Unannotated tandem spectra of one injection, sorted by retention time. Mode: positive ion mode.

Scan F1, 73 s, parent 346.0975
123.042 18
151.049 7
153.055 7
155.068 24
169.050 9
183.064 36
203.076 6
209.111 6
213.168 9
225.014 6
225.079 100
226.080 10
229.086 6
242.038 10
243.167 10
245.237 6
265.077 7
266.074 8
285.016 14
290.109 6
313.990 9
330.137 7

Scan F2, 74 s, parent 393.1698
85.028 25
136.071 5
143.036 11
147.043 5
171.065 35
175.063 5
189.078 19
190.086 8
203.041 4
208.067 4
214.085 4
228.084 4
231.101 5
232.097 44
233.104 4
234.014 4
303.048 4
308.171 30
347.103 4
391.090 6
391.129 5
393.171 100

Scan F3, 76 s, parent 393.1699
84.045 4
85.027 12
130.056 4
144.104 6
148.045 5
159.119 4
166.050 3
171.065 13
175.066 5
188.073 7
189.079 33
190.087 20
232.098 53
233.097 7
234.115 88
234.990 3
235.115 8
293.867 3
330.146 4
377.085 3
391.197 3
393.170 100

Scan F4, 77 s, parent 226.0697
102.922 23
114.048 22
130.089 22
131.089 27
137.064 22
159.045 55
167.031 22
169.068 32
170.144 37
170.929 24
172.053 22
175.040 100
184.971 72
187.039 38
191.148 23
199.016 35
201.062 29
208.039 26
213.056 48
214.063 27
221.026 23
226.069 28

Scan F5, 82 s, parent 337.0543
105.034 11
106.037 5
111.043 5
119.052 6
127.040 5
131.055 6
147.044 73
148.046 6
151.075 6
158.986 6
159.100 5
176.071 11
191.040 6
203.051 7
215.013 6
223.043 6
228.103 6
244.127 6
259.040 6
285.136 7
320.058 6
337.055 100

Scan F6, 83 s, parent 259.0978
86.095 4
129.064 2
132.101 4
152.107 2
161.063 2
162.056 2
177.015 2
189.053 2
201.057 4
202.024 4
216.072 2
217.054 3
217.079 2
227.075 8
229.050 20
229.082 2
230.055 2
231.104 2
234.958 2
243.066 2
244.074 5
259.098 100

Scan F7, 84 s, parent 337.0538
85.026 3
87.086 5
106.892 3
107.083 3
120.019 4
121.061 4
128.068 4
132.013 3
132.090 3
140.978 3
147.045 39
147.122 5
187.144 4
194.244 3
206.042 3
258.084 4
275.113 3
276.146 4
317.081 5
318.163 4
335.203 6
337.051 100

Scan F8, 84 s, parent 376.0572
119.050 5
120.012 4
127.036 2
147.045 100
148.048 14
214.118 2
233.025 16
257.032 6
258.069 3
297.146 3
360.238 4
374.087 8

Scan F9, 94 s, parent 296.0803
105.034 29
136.077 6
143.002 5
147.039 5
161.012 7
163.039 100
164.043 9
201.009 7
203.023 12
207.064 5
212.035 5
219.023 9
237.030 16
255.048 7
264.062 23
273.063 89
279.020 4
282.066 5
283.045 6
285.078 4
291.041 11
294.082 4

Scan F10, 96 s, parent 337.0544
105.034 5
130.072 4
133.102 5
137.064 7
147.048 6
163.109 5
169.045 4
177.125 7
192.082 4
207.029 4
242.029 6
251.036 6
260.051 4
275.105 4
299.016 4
305.017 5
312.921 6
319.090 7
335.113 4
335.133 4
335.171 4
337.055 100

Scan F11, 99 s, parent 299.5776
85.030 19
94.075 7
128.984 9
137.061 9
143.000 13
146.986 6
158.997 6
164.982 7
175.043 12
178.028 6
179.024 11
193.052 45
215.043 13
216.980 9
234.992 6
237.036 9
251.026 7
251.999 6
267.022 10
267.966 7
279.065 100
288.069 24

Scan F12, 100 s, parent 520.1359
85.028 6
129.058 3
133.030 3
193.051 100
194.054 14
215.034 8
219.018 3
237.031 3
270.060 2
279.065 2
309.028 3
331.101 7
335.048 3
339.039 2
355.104 35
356.109 5
411.062 4
501.160 8
502.170 2
520.135 56

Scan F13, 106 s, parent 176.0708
119.024 6
120.052 12
125.001 12
128.057 15
131.053 29
131.973 11
134.034 11
135.121 29
142.069 17
145.036 11
150.015 11
152.950 8
156.963 36
158.959 18
159.117 12
160.072 11
170.042 12
176.069 100

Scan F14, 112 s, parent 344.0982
101.058 7
107.947 9
122.031 11
134.061 100
135.065 14
160.052 9
191.030 9
205.081 7
209.012 8
209.091 8
215.078 7
219.100 9
227.177 7
232.927 9
233.045 9
243.182 9
263.059 7
295.079 8
325.121 8
326.078 17
337.008 8
344.103 34

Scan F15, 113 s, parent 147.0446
118.091 7
119.049 10
130.008 6
142.025 6
144.005 11
147.047 100

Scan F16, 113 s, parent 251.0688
91.049 12
136.062 14
137.050 20
145.029 17
177.007 15
188.085 11
189.004 17
193.053 18
201.055 15
203.038 13
219.024 29
219.064 21
229.044 21
232.065 16
233.119 13
234.948 20
238.078 24
238.119 20
240.063 14
245.030 12
248.081 20
251.065 100

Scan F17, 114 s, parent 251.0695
105.070 16
106.072 14
107.087 14
129.038 13
129.066 15
142.988 17
145.102 29
159.120 16
169.102 21
171.998 15
173.095 16
175.064 14
179.106 13
187.072 16
196.981 14
197.092 21
201.039 14
219.012 22
223.949 13
228.957 16
234.954 33
251.072 100

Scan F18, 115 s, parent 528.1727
121.026 4
160.093 3
173.014 4
177.008 4
202.987 4
203.138 4
207.054 38
210.109 4
222.077 100
223.079 17
224.086 3
229.093 4
249.011 3
263.035 4
289.045 7
305.100 3
420.662 4
482.185 4
484.161 6
525.196 8
526.179 6
526.271 6

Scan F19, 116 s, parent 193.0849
91.054 7
125.989 9
126.998 7
152.959 5
155.085 9
156.045 7
170.046 9
185.068 9
191.056 14
193.084 100

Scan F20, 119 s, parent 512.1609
159.045 4
159.118 4
175.040 18
177.061 6
179.144 4
187.037 7
187.078 6
188.067 4
193.049 10
208.059 7
228.994 3
229.087 100
230.093 19
251.065 5
259.101 5
269.079 4
281.079 11
333.079 4
391.138 16
392.144 6
509.163 6
512.162 7

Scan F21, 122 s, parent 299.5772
85.029 12
86.092 11
135.042 11
160.043 11
165.053 18
193.053 66
196.077 12
219.018 21
222.085 30
227.040 16
231.099 16
237.024 14
237.944 12
249.809 19
253.054 11
259.082 29
272.082 13
279.078 14
279.102 19
279.269 12
288.067 25
288.104 100

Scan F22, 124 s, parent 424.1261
135.960 6
165.089 7
176.071 27
176.168 7
177.119 9
191.035 34
195.103 7
196.060 8
201.108 7
205.050 8
207.108 8
226.083 8
229.103 7
245.081 59
247.014 7
263.091 100
264.101 9
313.098 14
352.076 7
377.121 9
407.105 8
422.152 6

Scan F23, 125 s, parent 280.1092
85.029 18
86.098 25
95.082 10
121.055 10
167.029 10
193.008 10
194.049 18
201.020 11
201.168 12
210.208 10
213.091 12
219.019 16
224.100 14
249.030 16
252.086 12
253.049 13
258.096 12
270.086 12
271.104 23
272.104 44
275.050 10
280.111 100

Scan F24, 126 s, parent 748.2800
175.037 10
207.065 39
218.121 30
219.116 7
242.940 7
297.756 7
336.149 9
373.897 7
380.174 88
381.175 26
382.176 7
451.997 8
457.099 7
484.152 8
488.043 7
533.122 8
545.156 8
586.221 19
586.997 8
662.869 7
745.315 7
748.282 100

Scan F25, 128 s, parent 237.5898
127.033 37
147.045 3
175.040 23
186.106 28
187.038 10
187.109 3
203.071 100
204.075 14
230.097 52
231.100 7
232.096 3

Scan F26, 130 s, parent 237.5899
115.077 4
119.017 4
127.033 22
131.054 9
147.045 9
151.103 6
162.041 4
171.026 6
175.041 13
177.056 9
181.056 5
183.086 5
186.108 35
187.038 12
203.070 100
204.075 16
219.104 8
220.051 6
230.061 7
230.097 50
230.995 6
231.101 6

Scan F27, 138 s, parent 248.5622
97.028 11
99.041 12
113.966 10
123.043 22
124.991 12
133.020 9
148.847 10
151.040 100
158.999 9
162.140 14
184.036 16
203.029 12
219.025 13
219.162 9
229.084 13
236.092 11
237.050 52
237.204 16
239.048 10
239.081 10
246.060 45
247.051 20

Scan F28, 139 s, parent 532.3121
85.028 6
127.040 3
146.120 5
189.040 7
203.075 3
205.120 6
222.035 3
222.078 100
223.081 9
248.154 4
272.145 3
290.160 18
308.139 4
308.168 6
384.129 83
385.133 18
464.107 3
529.154 8
529.232 3
530.153 4
530.198 5
532.311 91

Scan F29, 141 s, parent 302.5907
83.014 23
97.033 16
98.974 21
105.033 91
106.039 17
116.982 19
140.025 17
140.985 16
158.993 29
171.000 29
177.008 19
189.007 14
201.002 17
219.022 51
222.067 20
224.106 51
237.033 89
263.071 14
279.042 100
280.063 43
284.068 24
298.082 59

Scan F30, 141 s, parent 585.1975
105.033 18
145.049 6
167.069 24
195.107 6
224.110 24
225.110 9
229.083 9
237.031 6
242.121 12
262.048 6
279.042 16
280.067 7
290.132 10
303.092 8
340.092 6
355.155 5
365.109 26
405.189 10
426.159 8
460.137 10
583.245 6
585.195 100

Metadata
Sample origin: Citrus sinensis
Instrument: maXis 4G
Preparation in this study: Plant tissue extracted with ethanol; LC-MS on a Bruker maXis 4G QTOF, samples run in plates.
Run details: hlb disease rating: 1; strain: Hamlin; health: Survivor; material: Roots; genotype: rootstock: Swingle
Project: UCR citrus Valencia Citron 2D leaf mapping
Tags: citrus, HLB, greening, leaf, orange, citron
